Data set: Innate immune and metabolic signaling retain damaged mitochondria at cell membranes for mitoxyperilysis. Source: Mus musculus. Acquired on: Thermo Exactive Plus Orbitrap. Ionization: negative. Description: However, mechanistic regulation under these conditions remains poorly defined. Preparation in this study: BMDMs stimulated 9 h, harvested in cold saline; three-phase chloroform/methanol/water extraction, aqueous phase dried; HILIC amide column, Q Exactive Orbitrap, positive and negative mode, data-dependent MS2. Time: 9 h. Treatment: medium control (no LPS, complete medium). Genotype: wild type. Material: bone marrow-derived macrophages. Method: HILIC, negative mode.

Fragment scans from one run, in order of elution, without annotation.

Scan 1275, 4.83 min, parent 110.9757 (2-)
strong (>30%): 110.9758
medium (5-30%): 79.9571
weak (<5%): 102.3156 95.9522 95.9345 80.9649 75.6059 72.2235 68.7253 65.0250 63.2920 59.9342 57.4281 56.6033

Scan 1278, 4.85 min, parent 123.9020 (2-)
strong (>30%): 123.9021
weak (<5%): 138.5153 135.0717 134.8627 129.0196 105.5468 102.0458 95.9842 89.5862 89.3552 82.5169 79.9571 57.9533 55.6346

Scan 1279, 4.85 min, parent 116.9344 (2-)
strong (>30%): 116.9345 99.9258
weak (<5%): 91.6325 85.3409

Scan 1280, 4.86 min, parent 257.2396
strong (>30%): 257.2393
weak (<5%): 155.8070 118.0910

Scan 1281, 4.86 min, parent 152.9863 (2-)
strong (>30%): 152.9865 120.9602 79.9571
medium (5-30%): 76.9699
weak (<5%): 96.9602 91.6321

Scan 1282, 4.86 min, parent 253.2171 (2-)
strong (>30%): 253.2173
weak (<5%): 203.9339 189.6879 174.0015 160.8849 113.7237 96.9600 78.5061 75.0970 71.4329 52.3910

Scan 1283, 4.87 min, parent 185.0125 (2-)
strong (>30%): 185.0126 96.9601
weak (<5%): 195.4204 127.0859 122.9759 120.2793 102.9260 84.2163 79.9571 54.6399 51.7213 51.0750 50.0126

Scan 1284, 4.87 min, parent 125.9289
strong (>30%): 125.9290
weak (<5%): 95.9960 86.9480 74.9885 72.9295 56.9255 52.9975

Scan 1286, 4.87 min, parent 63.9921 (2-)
strong (>30%): 63.9921
weak (<5%): 63.9620

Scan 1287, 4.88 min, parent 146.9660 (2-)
strong (>30%): 61.9878
medium (5-30%): 74.9640

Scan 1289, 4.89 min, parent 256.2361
strong (>30%): 256.2364

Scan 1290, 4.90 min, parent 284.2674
strong (>30%): 284.2678

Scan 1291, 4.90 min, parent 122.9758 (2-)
strong (>30%): 122.9759 94.9808 79.9571
weak (<5%): 64.9699

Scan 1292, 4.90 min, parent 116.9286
strong (>30%): 116.9286
medium (5-30%): 99.9258

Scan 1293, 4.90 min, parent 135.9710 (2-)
strong (>30%): 135.9711
medium (5-30%): 80.9650
weak (<5%): 112.9604 109.9420 105.9605

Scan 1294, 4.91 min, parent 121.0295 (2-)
strong (>30%): 121.0296
weak (<5%): 93.0346 92.0267 76.9700

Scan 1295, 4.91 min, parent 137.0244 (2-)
strong (>30%): 137.0245 93.0345
medium (5-30%): 79.9571

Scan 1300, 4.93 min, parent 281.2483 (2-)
strong (>30%): 281.2487
weak (<5%): 192.6817 143.9116 137.3003 113.1014 111.5044 96.9600 91.6328 83.9543 79.9571 65.1343

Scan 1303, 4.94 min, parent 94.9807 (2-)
strong (>30%): 94.9808
medium (5-30%): 79.9571

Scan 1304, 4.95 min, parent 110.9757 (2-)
strong (>30%): 110.9758
medium (5-30%): 79.9571
weak (<5%): 102.5383 95.9523 95.9346 95.0275 80.2367 74.6030 71.3634 71.3073 58.6087 56.3198 55.0772 53.2218 52.1493 51.2778

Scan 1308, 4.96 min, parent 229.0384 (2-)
strong (>30%): 229.0388 96.9600
weak (<5%): 245.0479 244.1341 232.7036 227.4013 202.3914 187.6578 170.5390 159.5039 140.0411 110.5063 102.5758 99.3323 92.8817 85.2373 74.0991 70.6749 68.8386 66.0915 63.3579 59.4721 55.0663 53.1301 52.2737

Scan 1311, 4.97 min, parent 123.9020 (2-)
strong (>30%): 123.9021
weak (<5%): 113.0734 109.5785 95.9843 94.9808 85.0418 79.9571 79.9551 79.4093 75.4131 72.1870 71.2187 53.9220

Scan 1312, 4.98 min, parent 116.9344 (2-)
strong (>30%): 116.9344 99.9258
weak (<5%): 91.6340

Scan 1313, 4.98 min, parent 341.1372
strong (>30%): 267.1238 61.9878
medium (5-30%): 183.2088 182.1084 161.8675 161.8541 117.9337 113.0612 60.0188

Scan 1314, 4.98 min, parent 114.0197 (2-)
strong (>30%): 114.0197
weak (<5%): 131.4111 126.5679 117.1877 101.6603 97.9407 91.6330 86.0245 80.9931 72.8438 71.0229 69.9893 63.1721

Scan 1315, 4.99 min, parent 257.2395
strong (>30%): 257.2393
weak (<5%): 231.1716 89.9125 89.0201

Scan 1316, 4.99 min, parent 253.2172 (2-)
strong (>30%): 253.2174
medium (5-30%): 91.6325
weak (<5%): 200.9400 180.7595 180.5306 164.6059 151.7566 129.9214 125.2742 121.1511 115.2509 111.0188 105.9455 97.2672 96.9601 93.7091 67.8818 64.0303 60.2124 58.6824 57.4651 56.8222

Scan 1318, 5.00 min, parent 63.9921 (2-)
strong (>30%): 63.9921
weak (<5%): 63.9620

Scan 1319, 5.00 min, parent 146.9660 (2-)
strong (>30%): 61.9878
medium (5-30%): 74.9640

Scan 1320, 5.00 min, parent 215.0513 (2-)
strong (>30%): 215.0515
weak (<5%): 219.1861 203.3536 192.0862 184.1756 182.8457 151.1955 146.2612 130.5610 124.0221 113.7467 103.9503 90.9402 84.2618 77.1933 75.9913 75.6329 72.9045 67.0507 64.7867 64.7051 61.8618 60.4216 59.0674 50.6910

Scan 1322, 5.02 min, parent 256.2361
strong (>30%): 256.2364

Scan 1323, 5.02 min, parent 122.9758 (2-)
strong (>30%): 122.9759 94.9808 79.9571
weak (<5%): 64.9698

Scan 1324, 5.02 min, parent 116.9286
strong (>30%): 116.9286
medium (5-30%): 99.9258

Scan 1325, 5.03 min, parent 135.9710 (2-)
strong (>30%): 135.9711
medium (5-30%): 80.9650
weak (<5%): 109.9420 105.9605 79.9571

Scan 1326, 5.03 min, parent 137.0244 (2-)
strong (>30%): 137.0245 93.0345
medium (5-30%): 79.9571

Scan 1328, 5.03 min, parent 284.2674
strong (>30%): 284.2677
weak (<5%): 251.0354 246.0499 240.7365 227.7887 191.8121 122.1637 70.0357 62.9598 62.9201

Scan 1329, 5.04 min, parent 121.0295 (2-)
strong (>30%): 121.0296
weak (<5%): 137.1320 126.6302 112.7093 103.3008 96.1513 93.0345 83.2553 81.2771 77.1246 76.9700 76.7295 69.8438 63.4722 61.3284 59.7276

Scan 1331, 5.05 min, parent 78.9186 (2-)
strong (>30%): 78.9186
weak (<5%): 63.9619

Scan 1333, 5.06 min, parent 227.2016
strong (>30%): 227.2018
weak (<5%): 183.1389

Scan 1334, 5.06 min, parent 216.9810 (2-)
strong (>30%): 137.0245
medium (5-30%): 216.9815 131.0349 96.9601 93.0345
weak (<5%): 172.9913
